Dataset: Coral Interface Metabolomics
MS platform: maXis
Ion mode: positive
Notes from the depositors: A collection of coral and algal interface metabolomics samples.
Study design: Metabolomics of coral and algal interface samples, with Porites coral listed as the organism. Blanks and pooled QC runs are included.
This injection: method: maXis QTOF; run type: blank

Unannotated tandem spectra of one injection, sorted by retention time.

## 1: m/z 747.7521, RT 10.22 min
# Abundant, >25%
480.735 / 430.696 / 428.696 / 427.737 / 424.782 / 374.734 / 372.738 / 370.739 / 369.776 / 367.778 / 258.812 / 198.857 / 196.867
# Less abundant, 5-25%
482.750 / 426.785 / 422.777 / 371.778 / 254.819

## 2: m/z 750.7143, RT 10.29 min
# Abundant, >25%
483.701 / 434.689 / 432.690 / 430.695 / 428.698 / 376.734 / 374.734
# Less abundant, 5-25%
488.659 / 486.662 / 485.692 / 480.737 / 427.738 / 372.739 / 370.739 / 368.815 / 338.105 / 316.775 / 231.189

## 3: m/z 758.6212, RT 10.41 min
# Abundant, >25%
548.612 / 546.613 / 490.654 / 488.654 / 432.692 / 430.701 / 376.731 / 374.732 / 372.734 / 254.819
# Less abundant, 5-25%
550.603 / 486.664 / 428.688 / 314.783 / 258.812 / 256.816 / 196.858 / 157.083

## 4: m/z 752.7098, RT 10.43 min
# Abundant, >25%
490.652 / 488.657 / 486.655 / 485.694 / 434.693 / 432.694 / 430.694 / 428.698 / 376.734 / 374.728 / 372.734 / 196.858
# Less abundant, 5-25%
483.696 / 425.736 / 377.273 / 313.266 / 312.781 / 256.818

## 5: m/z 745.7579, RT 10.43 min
# Abundant, >25%
480.745 / 479.784 / 430.697 / 429.738 / 428.700 / 427.740 / 425.742 / 424.782 / 423.753 / 372.735 / 370.740 / 369.779 / 367.780 / 314.778 / 254.819
# Less abundant, 5-25%
482.732 / 478.745 / 374.731

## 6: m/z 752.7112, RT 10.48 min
# Abundant, >25%
490.655 / 488.656 / 485.703 / 434.690 / 432.695 / 430.697 / 428.694 / 374.733
# Less abundant, 5-25%
486.660 / 431.730 / 400.155 / 378.726 / 376.729 / 372.739 / 316.765 / 314.780 / 256.821 / 198.852

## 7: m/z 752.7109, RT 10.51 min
# Abundant, >25%
488.655 / 486.661 / 483.697 / 434.689 / 432.695 / 430.697 / 374.728
# Less abundant, 5-25%
487.689 / 485.702 / 480.750 / 436.689 / 428.695 / 376.727 / 372.731 / 370.730 / 286.988 / 254.820 / 82.930

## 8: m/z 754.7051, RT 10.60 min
# Abundant, >25%
492.654 / 488.654 / 486.657 / 485.698 / 434.684 / 432.691 / 430.692 / 428.694
# Less abundant, 5-25%
520.105 / 487.691 / 483.696 / 436.687 / 434.736 / 429.738 / 374.734 / 370.740 / 314.775 / 254.816

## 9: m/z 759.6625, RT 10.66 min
# Abundant, >25%
548.612 / 546.612 / 492.651 / 490.654 / 488.658 / 430.694
# Less abundant, 5-25%
544.620 / 486.656 / 436.687 / 432.693 / 428.706 / 388.726 / 374.736 / 372.736 / 314.779 / 256.816 / 254.821 / 198.853

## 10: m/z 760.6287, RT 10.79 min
# Abundant, >25%
550.605 / 548.609 / 546.611 / 544.619 / 490.653 / 488.655 / 436.685 / 434.690 / 432.695 / 430.693 / 256.814
# Less abundant, 5-25%
486.662 / 316.775 / 314.768 / 301.204 / 254.820 / 196.859 / 175.130

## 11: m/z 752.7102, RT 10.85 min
# Abundant, >25%
490.651 / 488.654 / 486.655 / 434.685 / 432.691 / 430.692 / 374.729 / 256.816 / 254.819
# Less abundant, 5-25%
538.719 / 538.687 / 487.690 / 485.693 / 428.696 / 427.736 / 378.731 / 372.735 / 370.741

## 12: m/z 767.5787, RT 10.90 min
# Abundant, >25%
608.560 / 604.562 / 552.601 / 546.618 / 544.626 / 494.650 / 490.650 / 434.689 / 432.693 / 430.696 / 428.691 / 372.736 / 258.816 / 256.813 / 254.818
# Less abundant, 5-25%
606.567 / 448.669 / 318.765
